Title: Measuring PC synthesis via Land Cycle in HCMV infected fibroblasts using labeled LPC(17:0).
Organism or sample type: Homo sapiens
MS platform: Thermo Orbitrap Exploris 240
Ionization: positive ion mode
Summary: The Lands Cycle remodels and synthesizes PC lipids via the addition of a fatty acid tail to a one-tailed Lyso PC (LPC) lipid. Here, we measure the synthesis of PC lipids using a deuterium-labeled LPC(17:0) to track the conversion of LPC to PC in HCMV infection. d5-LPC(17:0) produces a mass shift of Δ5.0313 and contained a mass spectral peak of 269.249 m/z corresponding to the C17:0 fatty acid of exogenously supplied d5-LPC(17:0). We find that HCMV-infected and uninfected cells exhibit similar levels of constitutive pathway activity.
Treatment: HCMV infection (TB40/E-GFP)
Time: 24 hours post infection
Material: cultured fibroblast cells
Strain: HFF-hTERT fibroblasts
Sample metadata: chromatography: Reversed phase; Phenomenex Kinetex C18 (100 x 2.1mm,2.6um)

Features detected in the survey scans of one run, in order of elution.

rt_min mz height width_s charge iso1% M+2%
4.88 438.2980 2.4e5 10 1 30 -
4.88 599.3395 1.9e5 9 1 44 -
4.88 548.3712 1.3e5 14 - - -
4.88 536.3625 9.1e4 7 - - -
4.88 506.3242 7.6e4 12 - - -
4.88 710.4601 7.4e4 9 - - -
4.89 662.4393 3.1e5 16 1 39 -
4.89 283.2631 2.8e5 11 1 18 -
4.89 473.3399 2.6e5 9 1 27 -
4.89 613.4234 1.2e5 7 - - -
4.89 621.3209 1.2e5 9 1 35 -
4.89 541.3831 1.0e5 9 1 35 -
4.89 498.3793 1.0e5 10 - - -
4.89 692.4499 7.2e4 8 - - -
4.89 678.4346 7.1e4 20 - - -
4.89 245.2264 6.6e4 25 - - -
4.90 280.2634 3.9e5 10 1 18 -
4.90 698.4602 2.9e5 8 1 50 -
4.90 420.3322 2.4e5 7 1 28 -
4.90 533.3404 1.6e5 9 1 28 -
4.90 638.4025 8.8e4 8 - - -
4.90 665.4998 8.0e4 6 2 79 -
4.90 667.4370 7.5e4 7 - - -
4.90 586.4521 7.5e4 28 - - -
4.90 350.2780 6.6e4 6 - - -
4.91 490.2905 6.3e5 10 1 33 -
4.91 344.3159 3.1e5 10 - - -
4.91 512.2727 3.1e5 9 1 45 -
4.91 497.3759 1.8e5 8 - - -
4.91 610.5154 1.1e5 7 - - -
4.91 237.2213 1.0e5 19 - - -
4.91 622.3468 9.3e4 7 - - -
4.91 595.3271 8.3e4 9 - - -
4.91 580.2595 7.6e4 9 - - -
4.91 538.3514 6.7e4 10 1 43 -
4.92 605.3565 3.0e5 11 1 35 -
4.92 482.3608 2.7e5 11 - - -
4.92 355.2821 2.1e5 11 - - -
4.92 660.4237 1.0e5 10 1 52 -
4.92 627.4388 7.5e4 9 - - -
4.92 343.1693 7.3e4 10 - - -
4.92 673.3437 7.2e4 10 - - -
4.92 661.4914 7.1e4 12 - - -
4.92 600.3244 6.8e4 10 - - -
4.92 550.2168 6.7e4 13 - - -
4.93 532.3378 5.1e5 16 - - -
4.93 556.3977 8.6e4 11 - - -
4.94 716.5520 9.5e4 8 - - -
4.94 735.3142 8.9e4 11 - - -
4.95 495.3216 1.1e5 10 - - -
4.95 390.3134 8.1e4 9 - - -
4.95 483.3639 8.0e4 9 - - -
4.96 263.2368 1.3e5 18 - - -
4.96 480.3448 1.2e5 12 - - -
4.96 345.3193 7.7e4 11 - - -
4.96 548.2960 7.0e4 15 - - -
4.97 628.4993 1.4e5 8 - - -
4.97 672.5257 1.1e5 9 - - -
4.98 654.4344 1.7e5 9 1 41 -
4.99 724.4759 1.9e5 8 1 48 -
5.00 287.2369 1.5e5 9 1 22 -
5.00 870.2967 9.8e4 7 1 56 -
5.00 273.0910 6.6e4 9 - - -
5.01 428.3734 1.6e5 10 - - -
5.01 464.3134 1.5e5 14 - - -
5.01 300.2897 1.1e5 9 - - -
5.02 305.2475 7.2e5 13 1 23 -
5.02 259.2419 3.8e5 10 1 22 -
5.02 377.2664 2.3e5 7 1 29 -
5.02 645.4661 7.0e4 5 - - -
5.03 679.4180 2.5e5 6 1 54 24
5.03 584.4731 1.7e5 8 1 39 -
5.03 536.3711 1.3e5 9 - - -
5.03 406.3681 9.8e4 10 - - -
5.04 541.4019 7.2e4 7 - - -
5.04 653.4548 7.0e4 7 - - -
5.04 427.3893 6.9e4 8 - - -
5.05 700.4586 1.8e5 6 1 49 -
5.05 381.2977 1.4e5 9 - - -
5.05 391.3207 1.0e5 8 - - -
5.05 623.4524 8.1e4 4 - - -
5.05 324.3261 8.1e4 8 - - -
5.05 541.4502 7.2e4 8 - - -
5.06 508.3761 3.0e5 10 1 31 -
5.06 533.5015 2.4e5 8 1 48 -
5.06 758.5570 1.5e5 8 1 56 -
5.06 668.4496 1.3e5 11 - - -
5.06 375.3664 9.1e4 9 - - -
5.06 552.3658 8.5e4 8 - - -
5.06 475.2973 8.0e4 18 1 51 -
5.06 652.4186 6.6e4 13 - - -
5.07 654.3320 2.7e5 6 1 39 -
5.07 694.4655 2.1e5 8 1 52 -
5.07 557.3975 1.3e5 7 1 41 -
5.07 576.3034 7.3e4 8 - - -
5.07 442.2281 7.0e4 33 - - -
5.09 637.3053 3.7e5 6 1 43 -
5.09 540.4470 1.9e5 7 - - -
5.09 500.3946 1.6e5 19 - - -
5.09 554.3216 1.4e5 9 1 43 -
5.09 674.4395 1.0e5 10 1 52 -
5.09 712.4760 9.3e4 4 1 36 -
5.09 340.2159 8.6e4 7 - - -
5.09 574.3869 8.1e4 10 - - -
5.10 738.4261 1.2e5 6 1 73 -
5.10 726.4917 8.5e4 9 1 45 -
5.11 374.3629 2.9e5 11 - - -
5.11 579.9281 8.3e4 4 - - -
5.11 557.4132 8.2e4 5 2 69 -
5.11 601.4397 7.5e4 6 - - -
5.12 326.3054 7.0e5 8 1 16 -
5.12 483.3276 3.9e5 7 1 19 -
5.12 664.4550 3.4e5 21 - - -
5.12 294.2791 1.2e5 6 - - -
5.12 670.4896 1.2e5 11 - - -
5.12 717.5073 1.1e5 6 - - -
5.12 452.3135 1.1e5 9 1 45 -
5.12 348.2873 8.2e4 8 - - -
5.12 539.5510 7.9e4 10 - - -
5.12 669.4530 6.6e4 13 - - -
5.13 370.3033 2.2e5 14 1 18 -
5.13 496.4208 1.3e5 9 - - -
5.13 508.3399 1.3e5 7 1 42 -
5.14 354.3366 1.4e5 8 1 24 -
5.14 547.3565 1.1e5 8 - - -
5.15 504.3060 6.7e5 8 1 29 -
5.15 268.2635 3.6e5 10 1 19 -
5.15 526.2880 3.0e5 7 1 36 -
5.15 336.3262 1.2e5 7 - - -
5.15 376.3188 9.6e4 6 - - -
5.15 452.3945 9.5e4 7 - - -
5.15 610.5151 9.3e4 6 1 41 -
5.16 529.4023 9.3e5 9 1 30 -
5.16 369.2999 8.8e5 13 - - -
5.16 535.3968 6.3e5 12 1 31 7
5.16 614.5355 5.9e5 11 1 35 -
5.16 669.4862 2.5e5 9 - - -
5.16 341.3050 2.1e5 8 - - -
5.16 476.3114 1.1e5 7 - - -
5.16 626.4836 7.1e4 4 - - -
5.16 650.4992 6.9e4 5 - - -
5.16 498.2933 6.7e4 6 - - -
5.17 454.3292 2.3e5 6 1 27 -
5.17 257.2478 1.2e5 6 - - -
5.17 600.5199 1.0e5 14 - - -
5.17 560.3345 7.8e4 5 - - -
5.17 423.2696 6.9e4 7 - - -
5.18 331.2843 7.0e5 7 1 26 -
5.18 546.3529 2.8e5 9 - - -
5.18 341.2686 7.2e4 16 - - -
5.18 606.4729 7.0e4 7 1 48 -
5.19 379.2627 1.7e5 7 1 15 -
5.20 624.5312 2.2e5 6 1 50 -
5.20 467.3519 1.4e5 7 - - -
5.20 495.3829 1.1e5 6 - - -
5.20 752.5074 8.4e4 7 - - -
5.20 572.4884 7.8e4 10 - - -
5.21 265.2526 3.4e5 15 1 19 -
5.21 682.4659 1.6e5 11 - - -
5.21 374.3071 1.5e5 8 - - -
5.21 401.2446 1.1e5 7 1 23 -
5.21 537.5353 1.1e5 7 1 44 -
5.21 383.3996 9.0e4 8 - - -
5.21 468.3553 8.4e4 6 - - -
5.21 239.2370 7.6e4 8 - - -
5.21 642.5149 7.2e4 9 - - -
5.22 314.3054 4.7e5 8 1 23 -
5.22 496.3756 2.1e5 9 - - -
5.22 680.4502 2.1e5 9 1 47 -
5.22 247.2420 1.1e5 14 - - -
5.23 304.2611 6.2e5 7 1 22 -
5.23 563.5512 1.4e5 6 1 37 -
5.23 551.5509 8.4e4 6 1 33 -
5.23 555.4182 6.8e4 6 - - -
5.23 240.2686 6.7e4 7 - - -
5.24 704.4865 2.5e5 10 1 51 -
5.24 683.4689 9.6e4 6 - - -
5.25 598.4886 1.2e5 4 1 26 -
5.25 702.4709 8.0e4 13 - - -
5.26 550.3868 2.7e5 9 1 31 -
5.26 445.1200 7.3e4 8 1 44 -
5.27 292.2611 1.9e5 8 1 22 -
5.27 582.2017 1.2e5 6 1 41 32
5.28 343.1693 1.7e5 9 - - -
5.28 438.3942 1.1e5 8 1 38 -
5.30 708.4813 1.6e5 9 1 46 -
5.30 429.0888 9.4e4 18 - - -
5.30 703.5382 7.8e4 9 - - -
5.31 706.4660 1.4e5 8 1 37 -
5.32 357.3000 4.4e5 6 1 22 -
5.32 303.2894 1.4e5 6 - - -
5.32 374.2902 9.4e4 5 - - -
5.32 400.3224 8.7e4 6 1 31 -
5.32 374.3265 8.5e4 6 - - -
5.32 726.4922 7.7e4 5 1 46 -
5.32 405.2782 7.1e4 6 - - -
5.33 379.2820 7.0e5 6 1 24 3
5.33 339.2894 2.6e5 6 1 24 -
5.33 415.1441 1.8e5 8 1 36 -
5.33 703.5083 8.0e4 4 1 61 -
5.33 294.2792 6.5e4 6 - - -
5.34 718.4637 7.1e4 6 - - -
5.34 492.4624 6.6e4 6 - - -
5.35 696.4814 7.4e5 7 1 38 -
5.35 408.3685 1.1e5 6 - - -
5.35 496.3400 9.1e4 7 1 36 -
5.35 303.2319 8.0e4 6 - - -
5.36 413.3238 8.0e5 6 1 21 2
5.36 665.4585 1.4e5 21 - - -
5.36 681.4954 9.8e4 5 2 82 -
5.36 704.0096 7.2e4 4 - - -
5.37 678.4708 3.5e5 13 1 39 -
5.37 391.3420 3.2e5 6 1 25 -
5.37 297.2788 1.4e5 6 - - -
5.37 439.3201 9.3e4 8 1 34 -
5.37 622.5156 7.5e4 23 - - -
5.38 659.4814 1.8e5 4 2 61 -
5.38 698.4874 7.7e4 7 - - -
5.39 488.3118 8.2e4 6 1 35 22
5.40 543.4180 7.2e5 8 1 31 6
5.40 538.3868 3.6e5 8 1 30 -
5.40 466.3292 1.9e5 7 1 32 -
5.40 637.4686 1.8e5 4 2 59 -
5.40 383.3134 8.9e4 6 1 26 24
5.40 378.3092 7.1e4 5 - - -
5.41 487.4471 7.6e4 5 1 29 -
5.43 722.4970 6.2e5 7 1 40 12
5.43 690.4708 2.5e5 9 1 43 -
5.43 615.4555 1.8e5 4 2 62 -
5.43 367.2820 1.0e5 8 1 27 -
5.43 327.2895 7.9e4 11 - - -
5.44 467.3520 5.2e5 5 1 37 6
5.44 495.3833 4.6e5 4 1 36 -
5.44 419.2366 2.9e5 6 1 36 7
5.44 398.3630 2.5e5 23 1 31 -
5.44 453.3363 1.8e5 5 1 45 -
5.44 439.3395 1.7e5 6 1 23 24
5.44 520.3578 1.1e5 4 1 40 -
5.44 369.3474 9.8e4 6 1 27 -
5.45 593.4422 2.1e5 4 2 52 -
5.45 372.3473 1.4e5 10 1 25 -
5.45 510.3919 1.1e5 8 1 46 -
5.46 571.4292 1.4e5 6 2 67 -
5.47 298.3105 1.4e5 6 1 26 -
5.48 328.3211 4.0e5 6 1 21 -
5.48 455.3343 1.6e5 5 1 24 -
5.48 311.2946 9.6e4 9 1 19 -
5.49 296.2948 1.7e5 6 1 24 -
5.51 549.4159 1.2e5 6 2 61 -
5.54 283.2632 1.7e5 6 - - -
5.54 237.0793 7.9e4 6 - - -
5.54 395.3133 6.7e4 4 - - -
5.55 317.3050 5.1e5 5 1 20 -
5.55 710.4967 3.0e5 7 1 36 -
5.55 715.5283 2.0e5 6 - - -
5.55 434.1697 1.8e5 5 1 32 15
5.55 337.2714 1.5e5 5 1 22 -
5.55 487.4468 1.4e5 5 1 35 -
5.55 527.4029 9.3e4 8 - - -
5.55 622.5747 7.6e4 3 - - -
5.55 683.5020 7.4e4 6 - - -
5.55 698.5411 7.0e4 4 - - -
5.56 539.5506 1.7e5 6 - - -
5.56 530.4210 8.9e4 6 - - -
5.56 505.3896 7.9e4 4 2 50 -
5.57 417.3362 1.1e5 7 - - -
5.58 589.5639 3.6e5 4 1 33 -
5.58 397.2924 1.1e5 7 - - -
5.58 693.6138 1.1e5 9 1 55 -
5.58 327.1741 8.8e4 6 - - -
5.58 483.3468 8.6e4 31 - - -
5.58 368.2471 8.6e4 4 - - -
5.58 716.5313 8.1e4 7 - - -
5.58 728.4859 6.6e4 6 - - -
5.59 385.4153 2.7e5 5 1 22 -
5.59 342.3368 1.8e5 6 1 27 -
5.59 708.4810 1.2e5 6 - - -
5.59 736.5126 1.0e5 7 1 62 -
5.59 709.5935 8.6e4 4 - - -
5.59 654.5153 8.5e4 3 - - -
5.59 540.5541 7.2e4 6 - - -
5.59 483.3768 7.2e4 4 - - -
5.59 746.4947 7.1e4 9 - - -
5.59 354.3365 7.0e4 6 - - -
5.59 425.1743 6.7e4 12 - - -
5.60 341.2000 7.1e4 5 - - -
5.61 431.1692 1.5e5 9 - - -
5.61 363.1818 1.4e5 4 - - -
5.61 552.4023 1.3e5 7 - - -
5.61 499.1565 1.1e5 6 - - -
5.61 228.2322 7.0e4 7 - - -
5.62 692.4861 7.4e5 7 1 48 -
5.62 724.5124 3.7e5 13 1 49 -
5.62 355.2519 2.8e5 5 1 24 -
5.62 295.1947 1.5e5 6 - - -
5.62 641.4042 1.3e5 4 - - -
5.62 573.4167 7.8e4 5 - - -
5.63 664.5848 1.6e5 4 1 52 -
5.63 551.4344 1.6e5 4 - - -
5.63 313.2051 1.4e5 5 - - -
5.63 311.1795 1.4e5 21 - - -
5.63 213.1849 1.3e5 5 - - -
5.63 483.2717 1.2e5 23 - - -
5.63 301.2112 9.0e4 6 - - -
5.63 363.2870 8.3e4 4 - - -
5.63 904.6934 8.0e4 4 - - -
5.63 384.3158 7.7e4 6 - - -
5.63 542.4260 7.7e4 19 - - -
5.63 610.4887 7.6e4 3 - - -
5.63 703.2146 6.6e4 10 - - -
5.64 343.3206 8.2e5 4 1 27 -
5.64 360.3471 1.7e5 4 - - -
5.64 249.2577 1.2e5 4 - - -
5.64 386.3434 1.2e5 4 1 32 -
5.64 726.6422 7.9e4 3 - - -
5.65 460.4360 6.0e5 5 1 26 -
5.65 429.2756 4.5e5 6 1 20 -
5.65 406.2976 4.2e5 4 - - -
5.65 486.4321 3.8e5 5 1 30 -
5.65 451.3003 3.5e5 5 1 23 -
5.65 385.3118 3.5e5 5 1 25 -
5.65 363.2529 3.1e5 5 1 28 -
5.65 747.5923 2.9e5 3 1 52 -
5.65 765.6022 2.4e5 4 1 54 -
5.65 449.2849 2.0e5 5 1 24 -
5.65 450.3043 2.0e5 5 - - -
5.65 798.7186 1.7e5 4 - - -
5.65 421.3095 1.5e5 4 1 29 32
5.65 428.2793 1.5e5 4 - - -
5.65 653.5025 1.3e5 4 - - -
5.65 714.6234 1.2e5 4 - - -
5.65 469.3113 1.2e5 4 - - -
5.65 399.3265 1.1e5 7 - - -
5.65 741.6396 1.0e5 3 - - -
5.65 385.2352 9.3e4 6 - - -
5.65 721.4898 8.6e4 3 - - -
5.65 764.6058 8.5e4 3 - - -
5.65 311.2945 8.5e4 8 - - -
5.65 520.3629 8.2e4 4 - - -
5.65 446.4203 7.9e4 6 - - -
5.65 465.2500 7.8e4 4 - - -
5.65 723.6113 7.6e4 3 - - -
5.65 472.4167 7.6e4 4 - - -
5.65 445.0836 7.2e4 3 - - -
5.65 860.6668 7.2e4 4 - - -
5.65 772.5110 6.7e4 7 - - -
5.65 445.3492 6.6e4 4 - - -
5.66 285.2790 6.1e5 5 1 21 -
5.66 267.2682 5.6e5 4 1 21 -
5.66 826.7303 5.0e5 3 1 44 13
5.66 718.5020 5.0e5 8 1 47 -
5.66 742.6367 3.9e5 4 1 52 -
5.66 425.3042 3.2e5 5 1 25 -
5.66 767.6358 2.9e5 5 1 59 31
5.66 443.2679 2.5e5 4 1 24 -
5.66 368.4253 2.3e5 6 1 30 -
5.66 688.4994 2.2e5 4 - - -
5.66 416.3541 1.9e5 5 1 19 -
5.66 397.2716 1.8e5 6 1 36 -
5.66 693.4548 1.6e5 4 1 28 -
5.66 444.3853 1.6e5 6 - - -
5.66 449.3405 1.4e5 6 1 41 -
5.66 773.5883 1.2e5 3 - - -
5.66 825.7337 9.8e4 3 - - -
5.66 424.3082 9.3e4 4 - - -
5.66 511.2554 8.9e4 5 - - -
5.66 788.5434 8.7e4 14 - - -
5.66 447.3474 8.6e4 9 - - -
5.66 685.4163 8.4e4 4 - - -
5.66 769.5741 8.3e4 3 - - -
5.66 495.3077 7.4e4 4 - - -
5.66 742.5024 7.2e4 9 - - -
5.67 367.3359 2.7e5 7 1 25 -
5.67 578.4184 1.4e5 8 1 39 -
5.67 485.4361 8.5e4 6 - - -
5.67 616.3976 7.1e4 6 - - -
5.67 385.3472 6.7e4 5 - - -
5.68 771.5744 3.0e5 5 1 45 -
5.68 446.3452 8.6e4 5 - - -
5.68 568.3633 7.1e4 13 - - -
5.69 312.3261 7.7e5 5 1 20 -
5.69 750.5282 4.2e5 6 1 41 -
5.69 381.1674 1.5e5 98 - - -
5.69 419.3519 1.1e5 4 - - -
5.69 441.3727 1.1e5 4 1 31 -
5.69 734.5321 9.5e4 6 - - -
5.69 816.6406 9.1e4 5 - - -
5.69 436.3786 8.5e4 3 - - -
5.70 677.5827 1.0e5 8 1 53 -
5.70 441.3344 6.7e4 6 - - -
5.71 702.2137 8.0e4 10 - - -
5.73 298.3105 2.4e5 9 1 28 -
5.73 495.3828 8.2e4 8 - - -
5.74 825.6776 4.4e5 5 1 51 15
5.74 1125.6887 1.2e5 4 1 41 -
5.74 1147.6701 7.6e4 3 1 53 -
5.75 402.3216 4.6e5 4 1 23 -
5.75 327.2271 1.1e5 4 - - -
5.75 321.2103 1.0e5 5 - - -
5.75 389.1977 9.9e4 4 - - -
